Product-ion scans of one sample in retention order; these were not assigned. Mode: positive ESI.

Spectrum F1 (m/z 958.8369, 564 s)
Top [above 70% of base peak]: 958.836
Low [below 10%]: 59.062 88.113 184.072 383.241 387.283 467.376 495.392 597.503 623.492 625.506 637.487 647.497 647.530 649.480 649.512 649.542 659.521 661.459 821.462 839.477 842.555 851.532 881.549 898.534 898.602 898.621 900.734 905.758 923.739 941.693 941.729 941.752 955.716

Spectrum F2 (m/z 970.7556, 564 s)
Top [above 70% of base peak]: 970.746
Mid [10-30%]: 467.372
Low [below 10%]: 184.072 185.080 239.236 313.271 355.281 367.283 383.244 393.260 423.342 437.362 438.370 439.379 477.396 483.365 525.381 599.513 609.474 621.310 672.511 685.566 714.587 761.505 770.597 773.501 785.628 814.641 825.673 845.550 863.547 875.586 905.644 910.502 935.666 953.754

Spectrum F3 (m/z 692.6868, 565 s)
Top [above 70% of base peak]: 674.687
Mid [10-30%]: 278.287 692.688
Low [below 10%]: 184.064 264.266 265.275 292.296 296.301 369.354 370.352 391.276 577.512

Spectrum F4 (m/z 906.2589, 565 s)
Top [above 70% of base peak]: 906.261
Mid [10-30%]: 355.070 429.090
Low [below 10%]: 207.035 221.083 225.045 266.998 281.050 295.100 299.062 341.019 359.034 415.040 489.054 503.109 889.224 889.268

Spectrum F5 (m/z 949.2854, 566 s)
Top [above 70% of base peak]: 949.290
Low [below 10%]: 59.064 102.128 889.548 931.850

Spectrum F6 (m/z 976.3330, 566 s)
Top [above 70% of base peak]: 976.344
Mid [10-30%]: 88.114

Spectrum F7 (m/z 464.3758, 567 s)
Top [above 70% of base peak]: 343.026 429.092
High [30-70%]: 74.100 431.087 447.120
Mid [10-30%]: 341.014 342.022 447.100
Low [below 10%]: 88.109 117.077 149.024

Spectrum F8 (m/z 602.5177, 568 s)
Top [above 70% of base peak]: 602.524
High [30-70%]: 88.113

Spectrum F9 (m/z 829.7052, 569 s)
Top [above 70% of base peak]: 829.700
Low [below 10%]: 59.064 184.073 510.445 549.410 549.429 771.605 794.736

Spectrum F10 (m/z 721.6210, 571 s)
Top [above 70% of base peak]: 721.623
Mid [10-30%]: 580.535
Low [below 10%]: 59.062 59.067 208.172 253.250 313.151 451.217 579.541 580.512

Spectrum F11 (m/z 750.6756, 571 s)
Top [above 70% of base peak]: 750.667
Mid [10-30%]: 88.113 549.489
Low [below 10%]: 151.083 163.075 189.091 343.166 451.372 453.412 465.395 477.383 477.402 479.411 493.424 505.413 507.444 521.463 533.466 546.441 577.522 591.521 701.542 715.606 715.670 721.460 733.586 748.167 748.178 748.246

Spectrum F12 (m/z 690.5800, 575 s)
Top [above 70% of base peak]: 690.584
Mid [10-30%]: 453.330 673.547
Low [below 10%]: 95.085 109.099 137.135 149.133 163.145 187.110 189.090 191.108 191.179 205.116 205.189 217.117 219.139 247.249 329.206 369.348 369.369 413.307 433.345 467.362 575.505 629.894 655.639 673.488 673.512

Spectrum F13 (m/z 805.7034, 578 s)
Top [above 70% of base peak]: 805.701
Mid [10-30%]: 413.269 415.273 745.483 746.477
Low [below 10%]: 59.064 184.076 414.261 414.274 415.197 415.215 506.448 622.482 622.505 690.650 745.514 745.545 787.752 787.802

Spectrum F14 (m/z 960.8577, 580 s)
Top [above 70% of base peak]: 649.520
Mid [10-30%]: 651.531 943.721
Low [below 10%]: 88.114 337.269 339.299 599.511 613.479 615.507 623.490 623.518 625.503 625.532 639.523 647.501 823.461 925.764 943.597 943.752 943.826 943.888 957.753

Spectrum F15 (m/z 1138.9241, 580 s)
Top [above 70% of base peak]: 1138.918
High [30-70%]: 705.527
Low [below 10%]: 334.137 361.267 395.277 423.290 425.299 649.508 705.497 705.557 897.699 921.694 960.710

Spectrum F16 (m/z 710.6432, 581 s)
Top [above 70% of base peak]: 413.377 710.638
Mid [10-30%]: 395.370 669.248
Low [below 10%]: 88.111 201.163 219.208 255.215 297.261 301.217 369.345 411.362 413.417 493.424 521.467 693.594 693.631

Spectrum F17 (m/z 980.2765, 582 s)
Top [above 70% of base peak]: 980.274
Mid [10-30%]: 429.087 503.107
Low [below 10%]: 147.065 207.034 221.085 225.044 239.097 281.050 295.108 299.063 341.021 355.068 359.028 369.119 400.982 415.038 489.054 962.819 963.236 963.716 963.760

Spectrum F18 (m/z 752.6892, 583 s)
Top [above 70% of base peak]: 752.684
Mid [10-30%]: 88.113 479.407
Low [below 10%]: 340.294 453.395 467.382 467.408 479.384 481.428 493.425 495.447 507.442 509.442 509.463 521.473 535.473 537.470 537.492 549.474 551.498 551.523 563.487 563.509 577.506 611.521 717.661 734.732 735.481 750.251

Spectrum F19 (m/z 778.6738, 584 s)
Top [above 70% of base peak]: 778.679
High [30-70%]: 743.624
Mid [10-30%]: 481.422 507.441 519.445 761.633
Low [below 10%]: 193.014 209.014 221.048 237.043 239.056 473.332 479.299 479.408 489.320 491.346 493.428 505.428 521.455 522.529 533.458 533.474 535.463 535.495 547.457 547.478 561.487 563.503 575.498 589.525 603.532 719.579 725.616 743.672 760.643 760.748

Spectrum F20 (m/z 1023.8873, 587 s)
Top [above 70% of base peak]: 1023.875
Mid [10-30%]: 184.073
Low [below 10%]: 741.596 767.644 823.658 847.682 848.690 873.721 963.597 963.689 1005.909

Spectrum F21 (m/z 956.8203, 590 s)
Top [above 70% of base peak]: 956.820
Mid [10-30%]: 874.695
Low [below 10%]: 59.063 88.113 184.073 798.659 850.687 871.678 871.728 896.559 898.698 939.779 939.817 939.872

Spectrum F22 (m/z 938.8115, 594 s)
Top [above 70% of base peak]: 938.803
Mid [10-30%]: 88.114 627.532
Low [below 10%]: 59.064 575.504 577.518 597.487 599.502 601.518 603.533 615.502 623.501 625.519 629.549 639.491 641.512 651.547 665.514 877.722 903.736 921.754 935.799

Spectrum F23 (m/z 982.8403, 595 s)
Top [above 70% of base peak]: 900.711 965.734 982.835
Mid [10-30%]: 824.680 924.714
Low [below 10%]: 88.113 102.131 291.234 292.234 293.235 369.348 495.424 656.495 657.504 823.658 823.689 824.709 899.714 902.640 922.681

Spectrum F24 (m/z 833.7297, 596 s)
Top [above 70% of base peak]: 833.724
Mid [10-30%]: 519.438 521.456 545.458 547.472 573.489 601.511
Low [below 10%]: 59.063 149.137 184.072 211.203 237.215 265.259 523.498 535.479 536.464 538.492 547.507 548.467 549.489 562.470 575.492 575.510 577.509 601.544 603.542 773.619 783.673 831.048

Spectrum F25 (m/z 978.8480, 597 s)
Top [above 70% of base peak]: 978.840
Mid [10-30%]: 102.129
Low [below 10%]: 60.083 925.781 934.681 943.786 943.813 961.718 961.832 973.741

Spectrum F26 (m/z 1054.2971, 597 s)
Top [above 70% of base peak]: 1054.295
Mid [10-30%]: 355.072
Low [below 10%]: 184.075 185.078 221.082 267.002 281.051 295.104 299.064 341.018 359.026 369.128 400.974 415.035 429.088 489.053 503.109 577.131 797.673 1021.231 1037.272 1050.875

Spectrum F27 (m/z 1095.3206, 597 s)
Top [above 70% of base peak]: 1095.329
High [30-70%]: 1029.831
Low [below 10%]: 59.064 184.075 999.799

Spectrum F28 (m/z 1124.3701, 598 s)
Top [above 70% of base peak]: 1124.373
Mid [10-30%]: 88.113 849.696

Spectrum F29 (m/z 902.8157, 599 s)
Top [above 70% of base peak]: 902.811
Mid [10-30%]: 102.128 577.517 885.703
Low [below 10%]: 74.098 88.113 575.501 591.521 599.499 601.513 601.542 603.539 605.446 615.507 815.711 884.828 884.886 885.795

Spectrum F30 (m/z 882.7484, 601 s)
Top [above 70% of base peak]: 882.744
Mid [10-30%]: 197.080 865.705
Low [below 10%]: 121.104 135.118 149.133 161.132 163.150 198.083 199.086 237.112 261.222 264.135 325.276 337.274 339.292 536.382 547.474 561.488 571.471 573.486 575.499 583.467 585.485 587.502 589.518 595.474 597.486 599.501 601.521 611.494 623.502 833.668 847.686 853.731 864.813

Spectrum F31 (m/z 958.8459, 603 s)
Top [above 70% of base peak]: 876.711
Mid [10-30%]: 88.112 599.493
Low [below 10%]: 102.130 102.139 103.134 597.496 599.529 610.498 613.497 623.509 637.518 637.536 875.746 940.864 941.730 941.792 941.824 941.871

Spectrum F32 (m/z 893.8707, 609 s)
Top [above 70% of base peak]: 88.114
High [30-70%]: 89.118 579.526 580.530 606.533 806.570 846.675
Mid [10-30%]: 323.092 576.497 577.511 578.507 578.530 592.512 604.528 828.648 828.682 858.686 858.710 876.720 876.768
Low [below 10%]: 116.143 339.091 550.505 575.502 577.533 605.517 605.547 619.522 858.752 864.720 876.739 876.854

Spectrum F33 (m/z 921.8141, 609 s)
Top [above 70% of base peak]: 576.507
High [30-70%]: 575.503 648.507 904.745
Mid [10-30%]: 600.506 623.503 624.505 647.502
Low [below 10%]: 269.228 293.227 294.230 311.238 312.240 313.274 314.277 337.276 573.489 574.486 599.505 622.489 626.520 650.521 886.740 918.802

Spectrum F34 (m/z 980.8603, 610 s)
Top [above 70% of base peak]: 980.862
High [30-70%]: 102.129 963.723
Low [below 10%]: 60.085 291.228 347.261 549.509 655.482 655.504 879.710 977.686

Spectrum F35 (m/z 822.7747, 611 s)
Top [above 70% of base peak]: 524.476 525.478 548.476 549.480 576.508 577.510
High [30-70%]: 523.467 551.492
Mid [10-30%]: 522.460 547.473 550.490 575.504
Low [below 10%]: 263.237 264.240 521.455 552.508 578.521 579.524 604.540 605.539 787.711 805.714 820.102

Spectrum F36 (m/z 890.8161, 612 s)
Top [above 70% of base peak]: 890.807
High [30-70%]: 577.518
Mid [10-30%]: 88.113 579.533
Low [below 10%]: 575.503 587.505 591.497 599.504 603.534 605.553 617.517 873.750

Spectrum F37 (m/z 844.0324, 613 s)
Top [above 70% of base peak]: 184.074 544.557
High [30-70%]: 544.541
Mid [10-30%]: 109.100

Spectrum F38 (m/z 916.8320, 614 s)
Top [above 70% of base peak]: 916.827
Mid [10-30%]: 88.113 603.538 605.551
Low [below 10%]: 601.517 615.500 617.504 899.769 913.882

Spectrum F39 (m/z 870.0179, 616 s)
Top [above 70% of base peak]: 782.565
Mid [10-30%]: 184.076 265.274 575.512 588.605 599.513 768.586
Low [below 10%]: 264.267 572.577 855.735

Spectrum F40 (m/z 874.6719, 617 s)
Top [above 70% of base peak]: 576.507 577.511
High [30-70%]: 575.500 600.507 601.511 857.751
Mid [10-30%]: 574.492 578.524 579.526 599.504 602.523 603.526
Low [below 10%]: 263.237 264.240 573.489 839.737 856.745 871.973

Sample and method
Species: Homo sapiens
Study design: Plasma lipidomics of patients with metabolic syndrome across several clinic visits, compared with control subjects. Pooled plasma, experiment pools and lipid standards serve as quality controls.
Clinical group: control
Material: plasma
Study: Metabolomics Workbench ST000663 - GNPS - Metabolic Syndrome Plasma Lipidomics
